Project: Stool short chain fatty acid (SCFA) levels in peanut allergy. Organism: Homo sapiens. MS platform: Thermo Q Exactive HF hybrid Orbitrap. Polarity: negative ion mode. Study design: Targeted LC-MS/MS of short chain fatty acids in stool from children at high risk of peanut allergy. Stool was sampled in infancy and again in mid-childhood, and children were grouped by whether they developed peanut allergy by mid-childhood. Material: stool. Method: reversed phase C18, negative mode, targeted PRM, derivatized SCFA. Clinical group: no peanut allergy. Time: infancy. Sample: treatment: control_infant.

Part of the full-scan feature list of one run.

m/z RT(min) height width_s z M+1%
358.1479 9.25 3.6e4 3 - -
289.1541 9.25 2.5e4 3 - -
405.2655 9.26 3.1e4 3 - -
356.9998 9.26 2.6e4 13 - -
451.2712 9.27 3.6e4 2 - -
337.0137 9.28 2.8e4 20 - -
236.1042 9.30 1.5e6 4 1 12
272.0813 9.30 9.0e4 3 - -
299.1002 9.30 4.5e4 4 - -
274.0784 9.30 2.9e4 3 - -
171.8313 9.33 5.0e4 3 - -
409.0911 9.33 4.2e4 3 1 21
215.9302 9.35 2.8e4 3 - -
217.9282 9.35 2.9e4 3 - -
167.8361 9.37 1.5e5 11 - -
205.8395 9.37 1.0e5 13 - -
331.0803 9.38 1.2e5 3 1 13
192.9285 9.39 2.2e5 15 - -
171.8313 9.39 5.0e4 7 - -
169.8332 9.40 1.5e5 10 - -
257.8195 9.40 4.1e4 12 - -
300.0995 9.43 9.4e4 3 1 18
427.1015 9.43 6.2e4 3 1 17
207.8366 9.44 1.0e5 13 - -
230.7666 9.45 2.8e4 9 - -
278.9913 9.46 4.4e4 15 - -
239.1861 9.47 1.1e5 1 - -
297.1287 9.48 8.6e4 4 - -
340.0091 9.48 5.1e4 5 - -
221.0043 9.48 3.2e4 90 - -
329.1551 9.48 5.2e4 4 - -
354.1197 9.48 4.0e4 4 - -
374.0172 9.48 3.5e4 4 - -
307.1108 9.49 2.6e5 4 1 13
357.0593 9.49 1.7e5 4 - -
337.0223 9.49 8.2e4 4 - -
337.1003 9.49 7.8e4 3 - -
303.1165 9.49 2.9e4 4 - -
327.1396 9.49 2.8e4 3 - -
262.9928 9.49 2.7e4 2 - -
481.1416 9.49 2.7e4 3 - -
348.0411 9.49 2.6e4 3 - -
239.1229 9.50 8.8e7 4 1 12
275.1001 9.50 7.3e6 4 1 13
302.1190 9.50 1.7e6 4 1 12
285.1288 9.50 1.7e6 4 1 13
240.1204 9.50 8.8e5 4 1 11
479.2539 9.50 7.5e5 3 1 23
336.0142 9.50 3.5e5 5 1 12
384.0461 9.50 1.7e5 4 1 14
452.0337 9.50 1.1e5 4 1 18
341.0485 9.50 9.5e4 4 - -
363.9885 9.50 7.3e4 4 - -
276.0971 9.50 7.0e4 4 - -
346.0428 9.50 6.8e4 3 - -
337.0910 9.50 6.0e4 4 - -
343.0440 9.50 4.4e4 4 - -
331.0198 9.50 4.1e4 2 - -
365.9853 9.50 3.4e4 4 - -
305.0052 9.50 2.5e4 3 - -
353.1164 9.50 3.1e5 4 - -
339.0198 9.50 5.1e4 4 - -
274.0937 9.50 3.9e4 3 - -
336.9935 9.50 3.6e4 6 - -
238.1171 9.52 4.0e5 3 - -
269.0059 9.52 2.8e4 6 - -
225.0156 9.52 2.8e4 24 - -
236.1046 9.52 1.4e5 4 - -
358.9954 9.53 8.9e4 51 - -
349.0134 9.53 3.5e4 5 - -
252.9242 9.53 5.2e4 3 - -
250.9270 9.54 8.7e4 3 - -
329.2340 9.54 3.4e4 3 - -
232.9856 9.55 3.3e4 15 - -
256.0731 9.55 6.3e4 3 1 19
171.8313 9.60 4.8e4 5 - -
371.0010 9.62 3.3e4 3 - -
279.0077 9.67 8.9e4 15 1 8
222.0884 9.71 4.7e4 4 - -
471.2431 9.72 2.9e4 2 1 24
192.0411 9.74 7.2e5 3 1 9
255.0374 9.74 2.5e4 3 - -
222.0521 9.76 6.7e4 3 1 10
171.8313 9.77 5.2e4 12 - -
171.9802 9.81 3.5e5 3 1 6
248.9967 9.82 3.0e4 34 - -
308.0627 9.85 3.8e4 3 1 22
366.9793 9.85 2.9e4 4 - -
270.0889 9.85 1.9e6 3 1 15
333.0847 9.85 8.8e4 3 1 20
306.0656 9.86 1.3e5 3 1 15
246.9814 9.86 1.1e5 14 - -
171.8311 9.86 5.1e4 2 - -
171.8312 9.89 4.0e4 2 - -
171.8313 9.92 4.8e4 5 - -
265.1484 9.94 1.1e5 20 - -
229.1447 9.96 9.0e4 3 1 15
340.8243 9.98 4.7e4 4 - -
322.9981 9.99 2.7e4 9 - -
171.8313 10.02 4.6e4 4 - -
188.9512 10.03 8.6e4 12 - -
210.0962 10.03 5.3e4 5 - -
344.9796 10.03 3.3e4 7 - -
171.8311 10.05 4.5e4 3 - -
217.9281 10.05 3.6e4 3 - -
215.9301 10.05 3.4e4 3 - -
190.9483 10.06 5.7e4 12 - -
443.0966 10.06 3.7e4 3 - -
351.1245 10.07 4.9e4 3 1 24
330.0850 10.07 2.5e4 3 - -
305.1189 10.07 6.1e4 3 1 26
164.0459 10.08 2.2e6 4 1 7
210.0519 10.08 2.5e5 4 1 10
200.0230 10.08 1.2e5 3 1 8
264.9921 10.09 3.7e5 11 1 6
165.0429 10.09 2.6e4 4 - -
238.9949 10.10 7.1e4 12 - -
264.0566 10.10 3.2e4 3 - -
325.0134 10.11 9.5e4 14 - -
379.0804 10.11 5.6e4 3 1 20
171.8313 10.11 4.7e4 4 - -
218.9886 10.11 3.0e4 15 - -
473.2529 10.12 4.2e4 2 1 26
451.2711 10.12 3.5e5 3 1 28
405.2654 10.12 1.7e5 3 1 28
260.9970 10.12 2.9e4 11 - -
310.9977 10.16 1.6e5 15 - -
171.8312 10.17 4.5e4 3 - -
269.0533 10.19 2.5e4 3 - -
206.0570 10.19 4.9e5 3 1 9
394.9765 10.21 2.9e4 3 - -
171.8312 10.22 4.9e4 3 - -
216.9657 10.24 1.9e6 3 1 7
449.2555 10.24 5.4e4 3 1 25
305.0825 10.26 7.2e4 3 1 20
298.1568 10.26 3.2e4 46 - -
243.0063 10.27 3.0e4 17 - -
171.8313 10.27 4.6e4 4 - -
296.9983 10.28 1.6e5 7 - -
166.0503 10.30 3.2e4 20 - -
262.9136 10.33 7.7e4 3 - -
355.0044 10.34 3.1e4 31 - -
215.0513 10.34 2.8e4 5 - -
217.1445 10.36 3.7e4 10 - -
171.8313 10.37 4.5e4 5 - -
171.8312 10.39 4.0e4 1 - -
329.2340 10.40 3.6e4 3 1 23
171.8313 10.44 4.9e4 7 - -
221.0820 10.44 3.8e4 3 - -
281.0030 10.51 3.0e4 7 - -
278.9876 10.52 3.5e4 10 - -
343.0040 10.52 8.5e4 26 - -
171.8313 10.55 4.7e4 7 - -
290.1979 10.57 3.9e4 9 - -
351.1245 10.58 3.9e4 3 1 27
250.1201 10.59 4.3e4 3 - -
227.1290 10.60 4.0e4 5 - -
315.0585 10.60 3.8e4 3 - -
256.9858 10.61 3.8e4 14 - -
297.0477 10.61 3.6e4 3 - -
329.2340 10.62 3.7e4 3 1 22
262.1202 10.63 9.2e4 3 1 17
166.0504 10.64 8.0e4 3 - -
284.1046 10.64 7.9e4 3 1 19
261.1892 10.65 2.6e4 3 - -
251.0928 10.67 1.5e5 5 1 14
207.1025 10.68 6.0e4 5 - -
171.8313 10.68 4.6e4 4 - -
208.0726 10.69 8.5e4 3 1 12
171.8312 10.71 4.2e4 2 - -
250.1200 10.73 9.1e4 3 1 16
216.9657 10.77 1.7e5 3 1 7
199.0762 10.77 5.2e4 3 - -
171.8313 10.77 5.0e4 4 - -
240.9907 10.78 1.1e5 5 - -
243.0063 10.78 3.6e4 6 - -
305.0075 10.78 3.4e4 7 - -
171.8313 10.82 5.2e4 5 - -
236.0678 10.83 7.1e5 3 1 13
272.0450 10.83 5.0e4 3 - -
299.0638 10.83 3.6e4 3 - -
193.0867 10.84 2.6e5 4 1 12
243.1604 10.90 1.9e5 3 1 12
171.8312 10.91 4.6e4 6 - -
206.0570 10.94 2.3e6 3 1 10
269.0533 10.95 7.1e4 3 - -
242.0340 10.95 4.9e4 3 - -
207.0542 10.95 2.8e4 3 - -
